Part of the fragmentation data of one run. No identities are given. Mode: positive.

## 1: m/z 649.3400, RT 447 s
<x>99.991 223.133 231.083 231.096 299.139 317.146 350.243 363.155 407.234 408.858 439.331 478.768 518.319 528.795 562.108 564.343 565.115 568.138 569.304 604.271 604.821 632.262</x>
<intensity>53.1 45.3 34.4 85.5 32.8 65.6 34.4 53.1 100.0 32.8 32.8 34.4 93.7 35.9 71.9 79.7 37.5 46.9 84.4 43.7 34.4 70.3</intensity>

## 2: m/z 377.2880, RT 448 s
<x>83.091 95.083 121.108 134.026 149.027 165.117 166.021 167.155 172.047 174.097 189.029 208.114 213.165 243.181 273.158 293.078 295.243 296.007 296.232 307.176 334.328 337.157</x>
<intensity>18.4 13.8 25.3 22.4 16.7 21.8 18.4 14.9 17.8 15.5 14.4 16.7 100.0 12.1 20.1 13.8 39.6 12.6 19.0 17.2 12.6 13.2</intensity>

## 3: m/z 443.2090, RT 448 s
<x>91.058 125.016 130.130 155.072 157.101 160.081 167.078 210.085 225.162 226.125 277.111 284.178 303.222 333.184 352.996 384.221 399.156 399.176 409.286 425.281 426.260 430.205</x>
<intensity>65.2 52.2 97.8 56.5 73.9 52.2 100.0 60.8 56.5 56.5 58.7 52.2 80.4 63.0 58.7 54.3 80.4 67.4 54.3 80.4 56.5 56.5</intensity>

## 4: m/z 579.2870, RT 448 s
<x>166.095 175.106 186.052 193.163 203.115 216.093 258.111 281.175 351.045 352.162 366.304 378.159 398.712 435.251 495.680 499.746 512.166 538.309 550.290 561.291 561.382 579.295</x>
<intensity>13.0 22.7 8.2 8.2 21.8 22.7 8.8 8.8 8.5 10.9 10.3 11.8 8.8 8.8 9.1 10.9 8.2 9.7 13.9 22.7 10.3 100.0</intensity>

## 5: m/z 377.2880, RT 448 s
<x>81.067 117.031 196.040 213.158 213.170 228.002 254.945 257.199 259.114 276.989 289.197 291.139 295.139 295.187 295.972 297.020 319.223 333.179 337.206 359.306 361.303 377.288</x>
<intensity>23.0 25.0 38.9 47.7 100.0 30.9 24.0 35.9 24.0 24.0 31.9 30.0 24.0 30.9 60.9 34.0 26.9 23.0 36.9 43.9 30.9 26.9</intensity>

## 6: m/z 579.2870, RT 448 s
<x>135.082 153.152 161.104 166.119 173.075 217.124 288.207 303.084 315.145 328.212 336.079 353.197 389.139 403.215 424.121 433.220 442.229 443.745 489.408 506.219 550.296 571.272</x>
<intensity>56.9 47.0 80.4 41.2 64.7 45.1 45.1 43.1 58.8 45.1 54.9 45.1 45.1 60.8 43.1 49.0 64.7 84.3 43.1 54.9 68.6 100.0</intensity>

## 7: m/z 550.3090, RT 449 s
<x>182.156 208.097 231.971 263.050 277.144 301.033 327.175 330.130 413.189 429.270 456.200 470.370 470.391 471.387 477.239 480.839 481.259 492.260 493.228 509.268 509.308 541.278</x>
<intensity>9.0 11.9 9.7 8.6 8.6 9.4 10.8 8.6 11.5 9.7 9.0 100.0 84.8 83.5 9.7 13.0 9.7 13.3 9.0 14.0 13.7 21.6</intensity>

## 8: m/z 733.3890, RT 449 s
<x>231.113 234.210 345.003 352.173 371.196 379.877 399.210 417.194 422.188 432.524 437.301 466.232 488.825 513.625 527.127 556.679 622.395 627.802 689.031 692.994 693.339 733.397</x>
<intensity>4.3 6.9 6.5 4.9 6.7 4.9 4.5 7.5 6.3 4.9 4.3 6.1 5.5 5.9 4.5 5.3 9.1 6.9 5.1 4.3 6.1 100.0</intensity>

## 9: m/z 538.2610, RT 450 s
<x>151.053 167.106 207.076 208.155 325.158 365.213 369.252 393.130 403.272 412.202 412.454 420.915 425.241 442.739 454.173 486.291 497.105 509.268 509.768 512.236 520.415 530.774</x>
<intensity>38.7 36.3 35.0 38.7 41.3 42.5 35.0 36.3 46.3 55.0 37.5 41.3 33.7 53.0 35.0 32.5 46.3 33.7 100.0 68.8 70.0 37.5</intensity>

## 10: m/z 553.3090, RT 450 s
<x>151.077 257.193 275.167 294.200 343.121 346.680 373.362 374.356 374.377 419.049 427.217 455.365 456.365 456.394 471.370 472.357 511.805 513.289 515.251 518.341 536.337 553.307</x>
<intensity>4.3 3.4 3.7 3.7 3.3 3.4 100.0 12.5 5.7 3.8 3.7 42.0 14.2 10.5 5.7 5.6 5.8 3.7 3.3 6.0 4.4 33.2</intensity>

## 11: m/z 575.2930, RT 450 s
<x>136.055 140.063 173.081 240.175 267.107 291.212 359.205 373.361 373.377 374.369 397.223 403.062 411.144 450.254 455.073 493.211 500.756 517.311 531.306 531.327 532.337 543.265</x>
<intensity>7.5 11.7 22.9 7.8 7.5 8.7 8.1 100.0 34.8 7.5 7.2 7.5 11.1 8.1 7.2 7.2 7.5 13.2 11.4 60.2 13.5 7.2</intensity>

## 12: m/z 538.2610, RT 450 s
<x>93.075 97.100 107.087 115.069 171.084 229.010 262.138 292.175 296.132 299.206 310.115 321.123 435.013 457.003 457.167 477.298 479.270 499.012 508.747 509.263 509.764 520.235</x>
<intensity>30.7 39.8 31.8 29.5 34.1 28.4 31.8 28.4 29.5 31.8 29.5 35.2 28.4 53.4 60.2 34.1 43.2 28.4 29.5 100.0 43.2 85.2</intensity>

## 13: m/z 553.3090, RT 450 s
<x>199.099 312.132 326.699 327.085 343.160 353.683 373.285 373.349 373.362 374.357 374.375 419.199 427.219 455.367 456.358 456.371 471.362 472.381 473.376 474.357 474.376 535.337</x>
<intensity>5.5 5.5 7.6 7.6 7.4 12.4 5.8 33.9 100.0 36.8 23.7 5.8 7.2 54.8 7.5 10.2 8.0 5.3 7.2 7.8 9.3 14.0</intensity>

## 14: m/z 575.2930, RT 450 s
<x>120.078 174.110 175.118 236.118 269.101 298.187 313.264 359.216 366.909 373.360 377.280 377.303 380.154 393.261 399.792 412.677 420.086 449.256 473.039 531.322 534.251 541.290</x>
<intensity>7.4 8.2 12.7 7.9 8.2 7.4 8.2 7.6 11.3 100.0 7.4 9.1 7.9 16.1 8.8 18.4 11.0 14.5 7.1 28.6 7.6 15.6</intensity>

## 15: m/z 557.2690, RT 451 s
<x>144.076 156.104 227.102 251.091 255.116 269.098 317.289 336.782 351.190 382.108 387.220 397.250 411.180 417.189 421.241 463.532 479.299 512.169 515.548 528.266 531.301 548.267</x>
<intensity>17.2 15.0 13.4 15.6 15.6 32.3 14.0 13.4 16.7 13.4 22.0 14.0 15.6 12.9 13.4 16.1 16.7 33.9 13.4 100.0 18.3 74.7</intensity>

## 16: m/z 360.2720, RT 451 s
<x>124.012 161.110 179.118 180.118 180.125 196.138 196.147 197.111 278.224</x>
<intensity>3.4 2.5 100.0 4.5 7.8 10.0 10.6 2.2 25.5</intensity>

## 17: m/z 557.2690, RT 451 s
<x>99.043 101.062 105.074 210.196 235.133 240.106 278.134 301.085 316.201 353.677 385.709 471.255 472.249 476.208 481.098 498.225 511.201 518.258 519.290 526.773 535.329 548.309</x>
<intensity>84.3 37.1 35.7 44.3 51.4 57.1 35.7 41.4 58.6 44.3 71.4 61.4 100.0 37.1 70.0 41.4 51.4 55.7 65.7 40.0 48.6 37.1</intensity>

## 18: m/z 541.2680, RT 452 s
<x>89.062 95.092 171.102 226.152 229.184 324.153 327.125 380.135 412.200 414.939 428.193 439.198 449.358 455.718 477.220 500.782 505.769 506.066 506.111 509.143 526.294 535.310</x>
<intensity>54.0 52.0 50.0 54.0 56.0 100.0 56.0 62.0 54.0 52.0 56.0 62.0 56.0 70.0 56.0 58.0 62.0 60.0 56.0 78.0 56.0 56.0</intensity>

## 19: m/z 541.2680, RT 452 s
<x>179.051 208.145 260.142 263.143 279.792 310.068 315.184 336.687 370.986 375.180 417.207 423.220 426.975 441.944 443.003 443.022 473.135 501.293 506.756 518.603 523.323 541.264</x>
<intensity>15.5 15.5 14.9 16.1 24.8 15.5 16.1 21.7 14.9 19.2 14.9 16.7 17.4 14.9 14.9 22.9 35.9 16.7 22.3 22.3 19.5 100.0</intensity>

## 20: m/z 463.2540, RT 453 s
<x>88.080 99.050 175.153 183.115 201.074 219.143 231.077 251.134 260.909 311.098 330.913 335.169 337.163 362.188 365.365 376.190 417.224 418.309 428.259 428.272 428.291 454.479</x>
<intensity>29.5 44.9 34.6 33.4 48.7 38.5 56.4 92.3 29.5 30.8 32.0 29.5 29.5 30.8 34.6 34.6 100.0 35.9 38.5 72.2 33.4 33.4</intensity>

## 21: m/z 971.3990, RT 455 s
<x>159.119 339.118 522.779 566.629 582.295 606.755 655.237 655.260 677.299 685.711 725.810 737.706 742.269 824.497 841.970 843.987 883.271 926.145 942.027 948.823 968.995 971.397</x>
<intensity>4.2 6.5 13.3 3.7 4.2 22.1 8.7 17.7 4.2 4.2 4.2 3.4 4.0 3.7 4.4 3.7 5.0 3.4 13.6 4.4 9.6 100.0</intensity>

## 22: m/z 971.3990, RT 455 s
<x>175.105 305.097 339.131 480.258 655.248 656.243 656.256 658.309 699.755 720.122 739.639 755.383 821.321 847.684 850.934 858.571 880.419 912.375 913.399 922.380 966.164 971.409</x>
<intensity>6.9 10.8 17.2 11.1 11.1 7.5 18.7 8.4 6.9 8.1 6.6 8.1 7.2 13.0 8.1 6.3 12.0 6.3 6.6 7.5 9.0 100.0</intensity>

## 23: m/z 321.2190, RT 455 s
<x>121.099 125.062 125.077 147.115 151.115 167.114 173.067 180.139 196.100 203.114 205.081 206.150 218.156 220.125 249.230 263.161 275.256 278.221 281.071 303.095 303.242 305.109</x>
<intensity>78.6 57.1 57.1 100.0 46.4 64.3 60.7 66.1 55.4 84.0 75.0 64.3 48.2 44.6 50.0 66.1 46.4 59.0 50.0 85.7 71.4 44.6</intensity>

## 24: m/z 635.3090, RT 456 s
<x>144.079 253.125 297.113 324.166 338.183 339.120 357.161 391.128 429.239 435.314 453.767 471.254 473.476 491.287 492.170 496.318 534.961 560.300 594.100 595.307 606.318 630.348</x>
<intensity>55.8 65.1 72.1 58.1 83.7 86.1 76.7 55.8 62.8 100.0 58.1 58.1 65.1 58.1 55.8 65.1 90.7 65.1 58.1 72.1 60.5 67.5</intensity>

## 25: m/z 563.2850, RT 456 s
<x>145.098 265.119 296.193 328.020 352.203 362.084 367.226 368.978 389.755 399.176 423.204 435.280 437.277 452.187 457.310 462.520 464.220 464.250 529.332 534.273 541.297 546.391</x>
<intensity>48.3 61.7 60.0 83.4 100.0 41.7 46.7 43.3 43.3 48.3 43.3 85.0 46.7 46.7 43.3 41.7 70.0 58.3 43.3 76.7 46.7 46.7</intensity>

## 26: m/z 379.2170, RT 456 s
<x>112.113 119.087 124.078 125.936 144.090 211.116 223.142 242.121 256.194 291.087 294.220 298.078 298.157 309.165 312.050 315.090 322.199 333.106 338.146 339.122 351.162 363.146</x>
<intensity>7.3 8.6 9.1 7.3 8.2 6.9 7.3 6.9 5.5 5.5 7.7 6.2 6.6 12.8 6.0 12.2 12.4 5.5 7.3 100.0 6.6 6.2</intensity>

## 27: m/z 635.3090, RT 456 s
<x>114.959 281.153 320.172 351.207 416.192 421.145 421.157 469.284 487.203 500.758 520.297 522.297 554.326 555.144 567.798 577.150 595.259 599.424 614.002 617.327 618.389 623.836</x>
<intensity>28.1 28.1 28.1 28.1 29.2 33.7 29.2 33.7 31.5 40.5 100.0 40.5 32.6 34.8 31.5 29.2 28.1 28.1 37.1 33.7 28.1 32.6</intensity>

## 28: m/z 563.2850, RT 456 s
<x>103.075 120.081 131.078 178.136 189.022 269.274 280.157 311.200 339.166 340.829 345.122 352.110 357.167 357.238 387.158 389.133 399.182 401.234 417.179 438.295 462.282 534.999</x>
<intensity>48.1 42.3 69.2 50.0 46.2 80.7 63.5 42.3 40.4 42.3 48.1 55.8 44.2 65.4 44.2 50.0 42.3 42.3 96.2 50.0 57.7 100.0</intensity>

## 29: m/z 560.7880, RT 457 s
<x>133.088 151.117 173.075 261.158 266.054 301.164 310.181 311.236 345.692 375.134 409.158 437.255 480.673 487.311 497.227 501.248 519.167 521.251 522.396 530.251 531.756 560.783</x>
<intensity>42.6 31.7 46.5 67.4 32.7 65.3 37.6 41.6 32.7 33.7 48.5 72.3 34.7 57.4 39.6 41.6 32.7 100.0 34.7 26.7 28.7 92.2</intensity>

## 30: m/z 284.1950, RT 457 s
<x>83.086 100.112 110.095 110.101 111.082 119.048 128.065 138.092 139.077 156.097 156.107 164.123 197.129 203.146 210.179 212.142 213.157 220.115 225.089 240.178 241.103 268.262</x>
<intensity>35.2 14.4 35.9 30.9 13.1 12.1 11.4 100.0 43.6 11.4 17.1 10.7 24.2 10.7 12.1 11.7 12.4 20.5 10.7 10.1 27.9 22.5</intensity>

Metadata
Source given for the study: cover crops
Preparation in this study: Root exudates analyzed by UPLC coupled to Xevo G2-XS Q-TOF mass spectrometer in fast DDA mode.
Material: root exudate
Title: CoverCrop RootExudates LCMS/MS DDA
Tags: cover crops
Accession: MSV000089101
